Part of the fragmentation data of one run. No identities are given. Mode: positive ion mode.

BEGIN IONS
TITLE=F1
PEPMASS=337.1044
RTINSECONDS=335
95.085 11
101.054 9
109.102 7
146.970 7
157.045 8
157.098 8
195.106 9
219.169 9
220.172 8
221.190 13
223.119 8
235.204 8
237.151 7
253.151 8
265.182 8
267.105 7
273.144 7
281.157 8
319.184 7
326.160 7
335.268 7
337.103 100
END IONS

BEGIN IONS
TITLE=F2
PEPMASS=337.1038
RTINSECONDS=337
165.092 8
172.115 9
177.168 12
194.114 12
219.196 14
230.146 7
247.207 10
251.092 5
263.223 7
270.023 9
280.136 4
282.220 9
287.230 7
317.177 9
321.205 8
324.802 8
333.244 8
334.816 7
335.208 11
335.253 8
335.279 5
337.102 100
END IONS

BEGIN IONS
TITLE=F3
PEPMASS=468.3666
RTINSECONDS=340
95.087 9
107.081 9
115.043 10
117.089 9
127.073 11
141.091 9
147.110 13
155.068 9
167.143 9
168.110 9
187.150 9
191.096 10
209.192 12
236.918 9
263.195 11
279.131 12
307.265 12
435.316 11
450.271 9
466.252 9
466.311 10
468.367 100
END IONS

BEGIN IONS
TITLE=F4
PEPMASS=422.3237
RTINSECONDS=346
85.027 9
95.052 8
95.083 9
109.098 8
115.107 9
121.106 12
137.135 10
142.091 10
144.099 12
169.101 9
177.076 9
192.119 9
203.129 9
221.117 9
272.218 8
279.241 11
320.295 20
337.252 9
377.226 10
385.263 9
420.256 13
422.328 100
END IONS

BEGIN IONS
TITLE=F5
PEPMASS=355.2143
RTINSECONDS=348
85.099 3
88.890 3
89.057 10
89.078 2
91.051 3
93.080 4
107.070 100
107.133 3
108.072 4
109.073 3
125.080 3
169.005 3
177.174 3
187.027 18
189.109 3
205.037 7
205.229 3
275.258 22
276.258 8
277.258 4
283.226 3
355.213 4
END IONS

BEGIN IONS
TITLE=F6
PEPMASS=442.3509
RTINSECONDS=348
85.025 5
90.052 6
99.078 7
111.045 5
111.087 6
127.071 6
135.119 5
163.113 12
164.157 6
171.098 7
212.116 6
221.114 6
226.168 7
233.163 6
294.219 6
396.365 5
407.295 6
410.170 8
427.182 6
440.331 8
440.360 6
442.352 100
END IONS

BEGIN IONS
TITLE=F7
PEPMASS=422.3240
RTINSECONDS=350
123.076 12
133.085 17
135.119 25
158.079 11
161.130 14
175.102 14
179.165 12
219.167 12
243.204 14
258.993 12
272.238 14
275.170 11
309.190 17
318.280 12
320.298 18
321.307 15
331.213 13
341.145 12
363.333 20
381.097 12
389.273 11
422.329 100
END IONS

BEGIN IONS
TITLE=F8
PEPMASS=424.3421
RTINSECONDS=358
85.028 7
95.084 4
109.062 2
109.100 4
109.114 2
115.107 2
119.080 2
123.115 3
141.091 3
147.122 2
151.142 3
153.127 2
239.124 6
283.183 3
322.310 37
323.314 12
341.263 4
342.267 14
343.276 3
422.221 3
422.323 3
424.340 100
END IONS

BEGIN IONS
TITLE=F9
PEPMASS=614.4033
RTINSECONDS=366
105.031 4
133.032 2
142.082 2
147.113 2
163.075 13
164.079 2
186.777 1
209.122 1
213.121 2
220.147 2
241.140 2
254.255 2
255.231 4
272.258 100
273.262 21
274.265 3
291.089 2
298.092 1
378.233 2
433.221 1
442.212 1
581.395 2
END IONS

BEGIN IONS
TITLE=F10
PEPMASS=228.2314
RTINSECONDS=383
101.981 10
102.050 6
105.033 8
127.111 9
129.097 9
133.101 11
144.021 3
149.061 11
163.110 10
164.998 8
166.092 8
209.155 22
209.196 10
210.158 13
211.094 9
211.142 19
228.231 100
END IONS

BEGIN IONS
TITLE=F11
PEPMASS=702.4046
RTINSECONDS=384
135.077 3
162.120 3
163.118 4
165.090 3
273.158 3
277.092 3
277.211 3
309.182 3
319.232 3
321.128 4
338.676 4
513.338 3
521.323 3
605.328 5
605.422 100
606.426 36
607.327 5
607.429 11
668.469 3
685.389 4
687.371 3
700.519 4
END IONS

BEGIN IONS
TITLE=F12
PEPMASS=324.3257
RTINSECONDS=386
99.076 15
112.079 20
123.118 18
149.135 14
153.123 23
165.080 12
166.103 21
175.047 12
177.172 18
183.106 11
183.140 11
195.171 13
197.205 17
218.128 10
231.134 13
267.270 11
281.109 16
304.238 16
305.253 10
309.239 11
322.243 9
324.329 100
END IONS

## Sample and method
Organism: Homo sapiens
Acquired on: maXis
Material: skin swab, armpit
Method: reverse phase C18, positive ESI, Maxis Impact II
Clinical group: healthy
Time: Week 12
Project: Lululemon clothes study
